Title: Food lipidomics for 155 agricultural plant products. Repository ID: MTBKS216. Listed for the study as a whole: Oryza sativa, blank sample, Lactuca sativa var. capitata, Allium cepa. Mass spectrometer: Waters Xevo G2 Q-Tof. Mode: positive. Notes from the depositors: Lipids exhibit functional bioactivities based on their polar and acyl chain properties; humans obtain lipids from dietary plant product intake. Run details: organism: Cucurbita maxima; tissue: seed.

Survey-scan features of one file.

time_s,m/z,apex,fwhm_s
396,935.6874,1.8e3,17
396,682.6689,1.5e3,16
396,1000.7997,6.6e2,17
398,836.7086,1.5e3,18
398,1003.6195,1.1e3,13
398,924.7833,9.9e2,26
398,1002.6309,9.6e2,11
398,997.8280,6.4e2,10
400,1012.8235,1.0e3,12
400,986.7967,6.7e2,16
400,399.3441,6.5e2,29
400,710.4769,5.0e2,25
403,839.7161,1.5e3,11
405,774.2663,2.3e3,6
405,690.5109,1.5e3,42
405,279.1591,8.7e2,36
405,193.1424,6.8e2,21
407,1003.6543,1.2e3,15
407,103.1134,8.0e2,23
409,1031.8593,2.5e3,17
409,984.8047,2.4e3,25
409,909.7682,1.4e3,19
409,897.2309,9.5e2,13
409,777.6446,5.0e2,13
411,971.8079,2.6e3,15
411,1026.8243,2.1e3,17
411,251.1849,1.2e3,23
411,1014.8379,8.1e2,23
411,939.7939,6.9e2,15
411,916.2441,5.6e2,19
411,102.0922,4.0e2,25
413,1005.8481,2.4e3,15
413,944.8015,2.0e3,9
413,724.6441,5.0e2,13
413,987.8043,4.4e2,27
413,896.9809,3.3e2,17
415,1004.8265,1.6e3,17
415,988.8115,1.3e3,9
415,839.7509,1.1e3,11
415,916.0214,9.9e2,21
415,838.7549,7.2e2,21
415,1046.8715,6.6e2,11
417,985.8094,2.3e3,13
417,915.0054,1.5e3,17
417,1015.8338,8.0e2,11
419,914.9517,2.6e3,23
419,190.9580,1.6e3,62
419,1044.8874,1.6e3,19
419,716.5106,7.6e2,15
419,970.8008,6.1e2,21
421,976.8315,7.0e2,17
424,575.4995,1.8e3,6
424,1002.8159,1.4e3,23
424,990.8237,1.1e3,9
424,891.2290,7.0e2,9
426,918.1432,1.4e3,15
426,918.0380,1.1e3,17
426,941.8195,1.1e3,11
426,917.4475,7.9e2,17
426,979.7870,5.6e2,13
426,947.8348,5.4e2,19
426,309.2322,3.7e2,19
428,602.5280,1.0e3,13
428,918.0546,9.6e2,31
428,794.6120,5.0e2,17
428,1001.8396,2.9e2,27
430,914.6480,1.4e3,9
430,991.8310,6.5e2,15
430,967.7976,5.2e2,11
432,911.6980,2.4e3,11
432,409.3826,1.6e3,9
432,973.8146,1.0e3,21
432,151.0985,5.9e2,29
434,872.7535,2.1e3,13
434,688.4826,1.8e3,21
434,974.8244,1.1e3,15
434,899.4155,3.5e2,17
436,917.6209,9.5e2,11
436,696.6306,9.4e2,8
436,420.3245,5.9e2,42
436,517.2862,4.5e2,17
438,1032.8716,2.5e3,13
438,910.7994,2.1e3,11
438,986.8282,1.9e3,21
438,1047.9023,1.6e3,15
438,838.6964,1.2e3,13
438,972.8293,8.5e2,8
438,865.5206,7.4e2,13
438,751.6504,6.4e2,13
438,920.0762,3.2e2,15
440,392.2841,1.3e3,25
440,1008.8666,1.3e3,8
440,878.7877,1.0e3,11
440,927.8189,6.8e2,19
440,371.3145,5.0e2,13
443,858.7733,1.4e3,19
443,877.8059,9.2e2,15
443,989.8611,5.9e2,27
445,988.8332,2.0e3,21
445,739.6637,9.3e2,9
